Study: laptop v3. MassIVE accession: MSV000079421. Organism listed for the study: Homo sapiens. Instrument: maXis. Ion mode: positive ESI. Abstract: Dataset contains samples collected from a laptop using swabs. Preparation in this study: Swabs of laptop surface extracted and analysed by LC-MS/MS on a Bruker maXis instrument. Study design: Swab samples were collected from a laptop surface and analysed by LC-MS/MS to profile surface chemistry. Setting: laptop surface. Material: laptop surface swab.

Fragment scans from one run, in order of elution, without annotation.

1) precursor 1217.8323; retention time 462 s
[1217.829,999]
[1215.729,17]
[1213.891,17]
[1213.831,18]
[849.772,15]
[617.342,14]
[605.399,15]
[593.427,13]
[590.412,19]
[505.331,16]

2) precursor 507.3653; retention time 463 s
[507.365,999]
[505.346,119]
[505.279,48]
[504.416,51]
[392.419,48]
[313.275,100]
[251.126,53]
[195.101,120]
[168.972,41]
[159.119,41]

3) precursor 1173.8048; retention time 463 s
[1173.802,999]
[1171.752,15]
[1170.791,14]
[1169.737,12]
[675.461,10]
[649.447,11]
[593.446,11]
[535.355,12]
[503.288,12]
[465.299,10]

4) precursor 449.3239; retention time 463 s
[449.325,999]
[447.325,861]
[351.213,123]
[309.260,102]
[234.083,128]
[180.140,128]
[178.051,107]
[175.151,107]
[108.949,93]
[95.857,102]

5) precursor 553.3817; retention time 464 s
[553.382,999]
[551.631,6]
[551.390,214]
[550.380,23]
[449.318,5]
[342.321,6]
[341.305,7]
[267.119,14]
[211.096,12]
[111.129,5]

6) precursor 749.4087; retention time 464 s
[749.407,999]
[747.531,569]
[746.541,78]
[746.500,88]
[745.500,75]
[713.462,58]
[629.458,140]
[599.406,70]
[598.396,158]
[287.140,57]

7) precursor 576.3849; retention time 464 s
[576.386,999]
[574.378,13]
[573.377,17]
[507.358,7]

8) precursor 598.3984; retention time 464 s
[598.398,999]
[596.390,8]
[595.415,6]
[533.382,5]
[275.166,7]

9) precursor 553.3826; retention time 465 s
[553.383,999]
[551.391,211]
[550.378,11]
[341.300,10]
[267.119,7]
[211.093,13]

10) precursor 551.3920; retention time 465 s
[551.390,999]
[549.375,266]
[481.271,55]
[389.249,40]
[387.234,40]
[341.297,43]
[318.849,41]
[211.093,67]
[155.067,44]
[123.075,53]

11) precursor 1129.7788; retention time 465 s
[1129.778,999]
[1127.721,14]
[690.496,11]
[637.415,12]
[633.427,11]
[607.415,12]
[605.403,33]
[549.401,11]
[449.344,10]
[351.182,10]

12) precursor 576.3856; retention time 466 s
[576.385,999]
[574.378,14]
[573.379,8]
[507.357,6]

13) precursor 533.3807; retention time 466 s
[533.379,999]
[531.371,116]
[531.294,41]
[340.289,55]
[339.284,87]
[313.267,41]
[278.142,38]
[252.131,48]
[251.128,66]
[195.100,110]

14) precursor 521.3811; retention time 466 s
[521.378,999]
[519.366,641]
[457.674,70]
[455.346,82]
[313.313,75]
[265.138,212]
[239.123,121]
[209.112,244]
[189.176,100]
[149.126,82]

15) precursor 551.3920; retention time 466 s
[551.390,999]
[549.373,703]
[548.396,117]
[525.287,103]
[485.371,148]

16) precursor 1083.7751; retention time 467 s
[1083.774,999]
[1081.744,7]
[533.382,5]

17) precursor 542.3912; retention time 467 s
[542.396,643]
[540.845,443]
[540.345,759]
[510.342,362]
[487.320,443]
[485.348,343]
[427.306,415]
[369.259,362]
[317.173,712]
[173.153,999]

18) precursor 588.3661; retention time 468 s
[586.428,112]
[585.424,127]
[555.375,223]
[554.873,520]
[554.371,866]
[553.885,587]
[553.382,999]
[377.302,108]
[333.168,417]
[233.116,133]

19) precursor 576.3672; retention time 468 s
[574.402,447]
[573.417,999]
[532.367,281]
[510.340,326]
[507.305,281]
[321.169,254]
[319.183,383]
[318.174,423]
[317.170,987]
[249.119,251]

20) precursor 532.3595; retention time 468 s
[532.359,999]
[251.127,6]
[195.096,7]

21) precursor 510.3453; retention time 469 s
[510.346,999]
[508.364,9]
[507.361,11]
[467.346,8]

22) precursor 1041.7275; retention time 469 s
[1041.727,999]
[1039.729,49]
[1037.709,14]
[589.412,11]
[575.394,12]
[573.400,11]
[533.377,12]
[304.158,11]
[226.955,11]
[158.963,13]

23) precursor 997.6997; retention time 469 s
[997.701,999]
[995.700,8]
[995.631,8]
[995.535,6]
[994.671,8]
[993.675,9]
[681.444,7]
[533.379,10]

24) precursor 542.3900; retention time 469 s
[542.391,126]
[539.393,140]
[511.851,134]
[511.350,273]
[510.847,928]
[510.343,999]
[429.292,203]
[317.173,152]
[214.155,125]
[173.152,239]

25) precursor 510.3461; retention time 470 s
[510.346,999]
[508.365,7]
[507.365,9]
[468.352,12]
[467.350,33]
[441.329,7]
[144.073,6]

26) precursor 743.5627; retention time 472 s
[743.562,999]
[741.509,108]
[707.445,80]
[689.517,95]
[689.486,63]
[679.464,83]
[505.353,68]
[489.284,74]
[431.276,62]
[417.220,78]

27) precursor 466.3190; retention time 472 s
[466.319,999]
[463.341,20]
[456.029,12]
[450.209,12]
[449.285,12]
[433.261,12]
[188.094,11]
[147.118,12]
[135.110,11]
[95.084,11]

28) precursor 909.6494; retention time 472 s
[909.650,999]
[907.626,11]
[906.630,12]
[905.616,12]
[233.112,6]

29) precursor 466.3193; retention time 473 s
[466.320,999]
[463.344,32]
[462.969,20]
[427.967,23]
[404.291,17]
[213.146,23]
[158.979,17]
[153.127,20]
[135.115,17]
[133.098,18]

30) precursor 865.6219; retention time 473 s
[865.622,999]
[863.589,24]
[863.356,5]
[863.315,6]
[862.576,9]
[821.503,5]
[570.351,6]

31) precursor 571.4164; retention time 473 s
[571.414,999]
[569.413,210]
[569.380,207]
[568.894,136]
[568.432,170]
[512.379,203]
[460.266,143]
[318.177,129]
[317.172,218]
[248.126,137]

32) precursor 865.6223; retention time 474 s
[865.622,999]
[863.578,13]
[862.597,5]
[862.553,6]
[861.599,7]
[861.567,7]

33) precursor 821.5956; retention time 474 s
[821.595,999]
[819.561,38]
[818.576,18]
[818.543,16]
[817.671,9]
[817.556,9]
[564.362,9]
[557.561,8]
[479.242,8]
[477.365,13]

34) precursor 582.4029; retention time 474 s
[582.403,999]
[580.431,16]
[580.390,28]
[579.423,51]
[564.537,9]
[424.366,9]
[313.013,8]
[273.226,7]
[255.954,8]
[107.087,8]

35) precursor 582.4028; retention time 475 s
[582.402,999]
[580.414,7]
[580.388,6]
[579.420,8]

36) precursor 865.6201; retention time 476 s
[865.621,999]
[863.592,100]
[862.587,67]
[861.590,76]
[591.419,20]
[587.372,23]
[570.349,26]
[567.340,22]
[351.203,23]
[227.122,20]

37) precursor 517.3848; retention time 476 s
[517.385,264]
[515.368,30]
[506.115,25]
[477.327,26]
[403.271,23]
[263.152,42]
[262.150,156]
[261.146,999]
[233.117,50]
[119.084,23]

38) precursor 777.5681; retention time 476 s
[777.569,999]
[775.527,26]
[774.522,11]
[773.542,7]
[773.496,5]
[519.289,7]
[361.197,5]
[309.160,6]

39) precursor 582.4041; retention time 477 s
[582.405,999]
[581.895,9]
[581.397,6]

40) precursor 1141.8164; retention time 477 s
[1141.816,999]
[1139.797,17]
[1139.698,12]
[796.368,7]
[684.479,7]
[619.419,7]
[589.432,11]
[547.336,7]
[533.408,9]
[517.276,7]

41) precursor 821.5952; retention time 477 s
[821.598,999]
[819.571,122]
[818.664,36]
[818.558,93]
[817.565,81]
[801.558,29]
[787.036,35]
[565.381,37]
[474.248,32]
[361.231,28]

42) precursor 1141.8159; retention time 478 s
[1141.815,999]
[1139.797,16]
[517.398,5]

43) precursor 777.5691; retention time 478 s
[777.569,999]
[775.631,17]
[775.530,79]
[775.005,15]
[774.521,24]
[773.527,34]
[517.263,22]
[445.256,15]
[365.153,14]
[267.157,14]

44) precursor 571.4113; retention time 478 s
[569.379,238]
[568.866,480]
[568.424,296]
[568.368,455]
[485.341,259]
[317.173,544]
[315.159,423]
[311.224,312]
[231.195,381]
[173.154,999]

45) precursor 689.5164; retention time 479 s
[689.517,999]
[687.739,9]
[687.495,85]
[686.458,9]
[685.437,11]
[533.376,13]
[435.271,13]
[433.218,17]
[361.240,22]
[223.098,12]

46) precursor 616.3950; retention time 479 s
[614.483,86]
[614.401,67]
[613.417,81]
[583.905,110]
[583.408,363]
[582.903,641]
[582.403,999]
[501.351,63]
[361.200,63]
[333.168,129]

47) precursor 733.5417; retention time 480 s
[733.541,999]
[731.519,41]
[729.512,11]
[729.447,11]
[533.376,10]
[402.232,11]
[401.221,14]
[377.230,11]
[305.135,11]
[233.116,12]

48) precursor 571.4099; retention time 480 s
[569.386,773]
[568.364,525]
[493.326,379]
[369.257,477]
[317.168,763]
[315.156,611]
[231.197,484]
[185.137,999]
[173.154,461]
[117.090,604]

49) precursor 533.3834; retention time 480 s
[533.383,999]
[531.867,30]
[531.369,93]
[530.389,28]
[503.363,24]
[279.154,29]
[277.133,46]
[251.122,29]
[249.110,35]
[136.125,25]

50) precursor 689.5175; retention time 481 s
[689.516,999]
[687.480,25]
[686.480,13]
[686.443,14]
[433.213,33]
[362.230,12]
[361.234,32]
[360.222,17]
[275.122,12]
[249.110,12]

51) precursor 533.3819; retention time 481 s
[533.381,999]
[531.359,29]
[530.358,18]
[337.282,18]
[293.113,21]
[279.156,32]
[275.119,23]
[249.112,34]
[219.098,22]
[159.116,18]

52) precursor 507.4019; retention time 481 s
[505.381,445]
[504.345,228]
[489.380,166]
[396.293,158]
[277.105,145]
[249.144,354]
[225.128,222]
[224.136,361]
[223.131,999]
[111.079,163]

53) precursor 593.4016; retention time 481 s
[593.402,742]
[591.419,999]
[590.409,824]
[589.907,100]
[573.388,87]
[481.281,143]
[335.222,121]
[335.178,176]
[334.165,129]
[333.165,148]

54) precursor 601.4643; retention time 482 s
[601.465,999]
[599.451,32]
[599.374,7]
[598.444,7]
[533.381,8]
[347.175,7]
[346.204,13]
[345.202,47]
[343.183,9]
[315.156,8]

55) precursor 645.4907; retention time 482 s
[645.490,999]
[643.467,74]
[642.456,19]
[497.819,12]
[391.209,12]
[389.231,14]
[389.189,12]
[373.189,14]
[347.218,17]
[317.170,14]

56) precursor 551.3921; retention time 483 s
[551.391,999]
[549.407,45]
[548.408,17]
[422.304,16]
[295.148,66]
[239.125,148]
[175.120,16]
[147.077,20]
[145.108,17]
[101.896,16]

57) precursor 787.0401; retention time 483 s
[787.039,999]
[785.525,239]
[784.541,95]
[784.503,71]
[783.573,55]
[783.482,70]
[721.492,41]
[719.490,47]
[670.081,39]
[651.358,40]

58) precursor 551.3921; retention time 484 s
[551.391,999]
[549.488,18]
[549.400,26]
[548.402,42]
[313.277,47]
[295.152,71]
[240.124,26]
[239.125,181]
[141.854,18]
[122.969,18]

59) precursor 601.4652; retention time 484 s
[601.464,999]
[599.448,246]
[572.536,16]
[534.375,28]
[533.386,28]
[493.313,13]
[411.365,14]
[347.179,14]
[345.204,47]
[237.148,16]

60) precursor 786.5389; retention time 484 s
[786.540,999]
[784.528,58]
[783.555,47]
[783.516,65]
[750.001,65]
[749.487,48]
[587.550,31]
[268.096,28]
[226.955,35]
[184.072,37]

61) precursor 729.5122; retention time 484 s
[729.513,999]
[727.514,70]
[727.467,134]
[685.427,68]
[491.370,82]
[471.259,84]
[431.277,114]
[401.229,310]
[305.133,80]
[222.092,71]

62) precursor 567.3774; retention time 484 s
[567.380,999]
[565.421,276]
[564.428,167]
[545.372,77]
[544.380,81]
[515.360,73]
[362.914,60]
[307.187,54]
[226.950,130]
[158.962,73]

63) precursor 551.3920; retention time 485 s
[551.391,999]
[549.405,88]
[548.389,81]
[443.307,47]
[415.294,56]
[357.273,41]
[313.279,49]
[295.151,71]
[240.127,66]
[239.124,313]

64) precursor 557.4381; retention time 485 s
[557.437,999]
[555.419,80]
[554.387,45]
[553.871,43]
[491.755,34]
[404.742,33]
[303.146,29]
[301.143,65]
[198.929,29]
[107.087,39]

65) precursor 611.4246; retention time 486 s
[611.425,999]
[609.437,12]
[609.017,6]
[608.456,13]
[581.723,5]
[547.390,6]
[412.365,5]
[333.177,6]

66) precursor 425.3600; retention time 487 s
[425.362,999]
[393.361,55]
[387.272,58]
[303.288,48]
[257.225,48]
[222.848,48]
[197.138,59]
[157.111,46]
[156.941,61]
[143.087,44]

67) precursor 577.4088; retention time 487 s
[577.409,999]
[575.417,522]
[574.409,133]
[319.183,385]
[318.175,173]
[317.168,332]
[273.165,137]
[239.125,267]
[233.123,196]
[107.087,190]

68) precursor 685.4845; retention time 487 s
[685.485,999]
[683.482,159]
[433.214,188]
[431.274,154]
[430.265,110]
[401.233,99]
[361.233,242]
[359.217,123]
[317.172,112]
[261.109,139]

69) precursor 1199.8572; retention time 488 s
[1199.861,999]
[1197.925,17]
[1197.845,42]
[1197.763,25]
[1187.714,19]
[894.354,16]
[891.591,23]
[603.417,20]
[587.326,19]
[249.182,18]

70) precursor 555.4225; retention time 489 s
[555.423,999]
[553.871,137]
[553.390,194]
[552.428,134]
[442.880,132]
[303.152,323]
[301.147,126]
[297.141,163]
[160.131,132]
[110.932,155]

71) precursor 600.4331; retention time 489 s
[597.439,356]
[429.280,270]
[371.241,351]
[345.203,310]
[317.170,338]
[311.216,263]
[272.200,356]
[231.195,578]
[214.153,547]
[173.154,999]

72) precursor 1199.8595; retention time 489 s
[1199.856,999]
[1197.839,31]
[1089.812,11]
[777.528,10]
[726.497,10]
[657.396,11]
[361.207,10]
[317.174,13]
[226.973,10]
[133.985,12]

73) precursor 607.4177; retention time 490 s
[607.420,999]
[605.437,249]
[604.421,114]
[496.296,74]
[495.294,129]
[485.357,70]
[389.244,70]
[329.195,68]
[269.170,78]
[153.089,72]

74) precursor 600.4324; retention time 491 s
[597.426,269]
[503.353,240]
[429.280,298]
[371.239,268]
[346.205,300]
[345.201,999]
[317.175,412]
[214.155,340]
[173.155,807]
[115.110,245]

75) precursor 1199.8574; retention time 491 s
[1199.858,999]
[1198.001,15]
[1197.835,23]
[1195.747,11]
[505.345,9]
[373.169,10]
[351.198,11]
[226.956,14]
[158.966,13]
[90.975,9]

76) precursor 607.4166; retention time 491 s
[605.438,999]
[604.453,439]
[604.412,391]
[495.290,295]
[447.295,472]
[427.308,457]
[349.198,431]
[211.129,291]
[140.085,369]
[139.071,513]

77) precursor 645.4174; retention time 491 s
[643.461,219]
[642.712,54]
[642.451,58]
[613.930,46]
[613.429,63]
[612.929,121]
[612.427,307]
[611.925,932]
[611.424,999]
[610.411,55]

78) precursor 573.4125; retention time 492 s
[573.411,233]
[571.450,22]
[571.396,55]
[319.182,59]
[318.177,240]
[317.173,999]
[315.154,36]
[277.177,21]
[139.114,23]

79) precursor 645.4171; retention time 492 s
[643.465,278]
[642.460,50]
[612.928,150]
[612.425,401]
[611.924,745]
[611.423,999]
[610.412,44]
[577.421,59]
[361.205,44]
[317.171,57]

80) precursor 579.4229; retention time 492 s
[579.423,999]
[577.412,504]
[576.429,348]
[576.396,191]
[575.952,122]
[466.288,124]
[301.131,122]
[271.057,138]
[177.112,124]
[167.072,177]

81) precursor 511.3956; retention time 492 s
[511.393,999]
[509.401,156]
[509.361,199]
[508.416,125]
[453.365,165]
[444.320,142]
[231.094,159]
[173.018,128]
[152.082,125]
[78.008,150]

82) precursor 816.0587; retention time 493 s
[816.055,936]
[814.511,495]
[814.272,158]
[813.996,933]
[813.496,999]
[812.557,208]
[747.541,153]
[701.493,126]
[365.139,118]
[226.951,224]

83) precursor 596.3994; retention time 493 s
[596.400,999]
[594.421,84]
[593.437,146]
[573.898,100]
[573.395,91]
[543.386,79]
[318.174,188]
[317.171,467]
[226.953,78]
[173.155,122]

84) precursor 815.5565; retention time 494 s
[815.557,999]
[814.004,247]
[813.512,403]
[812.555,72]
[812.536,112]
[811.569,89]
[750.528,52]
[661.475,58]
[556.279,61]
[505.383,53]

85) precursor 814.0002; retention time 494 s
[813.992,999]
[811.563,854]
[810.578,449]
[810.500,456]
[781.472,271]
[699.454,235]
[573.416,271]
[485.290,271]
[336.931,239]
[226.949,304]

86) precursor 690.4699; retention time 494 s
[690.473,999]
[688.483,427]
[687.937,151]
[687.495,572]
[687.475,620]
[687.462,464]
[686.429,138]
[611.918,239]
[361.238,325]
[223.094,172]

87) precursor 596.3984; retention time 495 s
[596.402,999]
[594.436,83]
[594.033,75]
[593.434,73]
[573.891,72]
[573.391,107]
[317.171,391]
[315.152,67]
[239.131,67]
[173.148,65]

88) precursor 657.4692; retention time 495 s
[657.473,999]
[655.455,175]
[597.414,107]
[575.341,102]
[401.229,456]
[377.230,102]
[377.204,92]
[347.229,125]
[317.905,100]
[233.078,100]

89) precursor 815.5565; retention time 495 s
[815.557,999]
[813.981,95]
[813.565,193]
[813.545,202]
[813.527,107]
[812.563,64]
[812.496,58]
[811.571,80]
[811.530,61]
[529.302,61]

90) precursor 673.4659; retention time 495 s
[673.464,999]
[671.452,149]
[669.954,84]
[632.920,73]
[419.236,124]
[418.227,85]
[417.226,323]
[347.221,75]
[319.189,65]
[317.171,157]

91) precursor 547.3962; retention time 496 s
[547.397,999]
[545.887,87]
[545.380,93]
[491.331,51]
[431.177,60]
[313.203,59]
[289.170,54]
[159.119,59]
[147.120,51]
[118.090,54]

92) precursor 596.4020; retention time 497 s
[596.398,999]
[594.894,109]
[594.618,81]
[594.434,112]
[594.405,167]
[593.435,192]
[515.354,92]
[345.204,110]
[344.238,82]
[317.171,583]

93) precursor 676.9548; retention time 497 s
[676.954,669]
[674.469,515]
[673.460,999]
[641.456,231]
[640.948,435]
[640.441,247]
[561.417,319]
[419.240,270]
[379.247,253]
[317.169,218]

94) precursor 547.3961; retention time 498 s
[547.398,999]
[545.886,125]
[545.409,192]
[544.413,98]
[492.345,68]
[265.089,82]
[263.156,88]
[261.149,216]
[239.127,77]
[185.117,66]

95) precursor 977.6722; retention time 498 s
[977.676,999]
[975.692,170]
[975.646,122]
[974.657,134]
[973.614,114]
[395.213,76]
[317.168,74]
[233.117,77]
[226.952,114]
[207.096,80]

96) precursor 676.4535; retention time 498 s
[676.456,999]
[674.464,414]
[674.095,92]
[673.465,615]
[672.499,90]
[641.448,130]
[640.945,350]
[640.444,444]
[607.468,109]
[417.224,194]

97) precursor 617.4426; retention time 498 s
[617.438,999]
[615.422,210]
[614.456,122]
[614.364,133]
[362.205,115]
[335.182,175]
[334.175,135]
[333.165,340]
[291.196,99]
[235.091,130]

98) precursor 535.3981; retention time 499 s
[535.394,999]
[533.415,154]
[506.960,56]
[426.788,54]
[319.168,58]
[262.253,57]
[258.947,60]
[215.126,58]
[149.130,74]
[104.961,56]

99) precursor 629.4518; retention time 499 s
[627.460,999]
[487.323,308]
[485.347,364]
[376.219,267]
[371.241,267]
[346.213,267]
[333.178,379]
[321.169,494]
[214.158,427]
[173.152,746]

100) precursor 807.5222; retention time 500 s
[807.515,999]
[805.559,239]
[804.579,257]
[803.581,210]
[695.406,122]
[550.340,122]
[549.345,112]
[547.354,127]
[495.295,106]
[226.954,136]
